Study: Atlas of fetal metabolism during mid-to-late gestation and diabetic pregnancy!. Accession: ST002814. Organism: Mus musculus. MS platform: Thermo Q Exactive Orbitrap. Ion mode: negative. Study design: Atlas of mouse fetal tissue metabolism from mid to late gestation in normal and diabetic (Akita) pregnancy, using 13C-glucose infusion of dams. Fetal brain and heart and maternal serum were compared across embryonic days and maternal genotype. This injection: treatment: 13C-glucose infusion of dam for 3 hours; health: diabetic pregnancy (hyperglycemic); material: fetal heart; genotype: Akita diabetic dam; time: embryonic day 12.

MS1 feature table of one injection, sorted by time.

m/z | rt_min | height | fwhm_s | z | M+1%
301.2006 | 1.75 | 2.2e5 | 19 | - | -
283.1543 | 1.75 | 2.2e5 | 19 | - | -
281.1751 | 1.75 | 2.0e5 | 19 | - | -
460.3264 | 1.75 | 1.7e5 | 19 | - | -
179.0700 | 1.75 | 1.3e5 | 19 | - | -
225.1120 | 1.80 | 2.2e5 | 19 | - | -
177.0907 | 1.80 | 1.8e5 | 11 | - | -
247.1544 | 1.80 | 1.6e5 | 14 | - | -
240.1597 | 1.80 | 1.6e5 | 11 | - | -
175.1326 | 1.84 | 2.0e5 | 14 | - | -
198.1487 | 1.84 | 1.8e5 | 14 | - | -
195.1014 | 1.84 | 1.7e5 | 19 | - | -
445.1127 | 1.84 | 1.7e5 | 11 | - | -
344.2431 | 1.89 | 2.1e5 | 19 | - | -
153.0906 | 1.89 | 1.9e5 | 25 | - | -
167.0699 | 1.89 | 1.7e5 | 14 | - | -
285.1695 | 1.89 | 1.4e5 | 14 | - | -
213.0759 | 1.93 | 2.4e5 | 11 | - | -
211.0964 | 1.93 | 2.3e5 | 22 | - | -
175.0963 | 1.93 | 2.0e5 | 11 | - | -
239.0913 | 1.93 | 1.9e5 | 16 | - | -
153.0542 | 1.93 | 1.6e5 | 14 | - | -
238.1267 | 1.93 | 1.3e5 | 20 | - | -
165.0907 | 1.93 | 1.2e5 | 14 | - | -
197.0807 | 1.98 | 2.4e5 | 14 | - | -
205.1070 | 1.98 | 2.4e5 | 11 | - | -
231.1228 | 1.98 | 2.2e5 | 14 | - | -
183.0651 | 1.98 | 2.2e5 | 11 | - | -
243.1228 | 1.98 | 2.2e5 | 16 | - | -
245.1385 | 1.98 | 2.1e5 | 17 | - | -
259.1177 | 1.98 | 2.1e5 | 11 | - | -
193.0856 | 1.98 | 2.0e5 | 19 | - | -
289.1284 | 1.98 | 1.8e5 | 11 | - | -
127.0385 | 1.98 | 1.6e5 | 16 | - | -
125.0592 | 1.98 | 1.4e5 | 14 | - | -
213.9626 | 2.02 | 2.0e5 | 15 | - | -
144.0439 | 2.07 | 1.1e5 | 12 | - | -
167.1175 | 2.07 | 7.9e4 | 12 | - | -
161.0441 | 2.07 | 5.7e4 | 12 | - | -
193.0164 | 2.12 | 1.8e5 | 12 | - | -
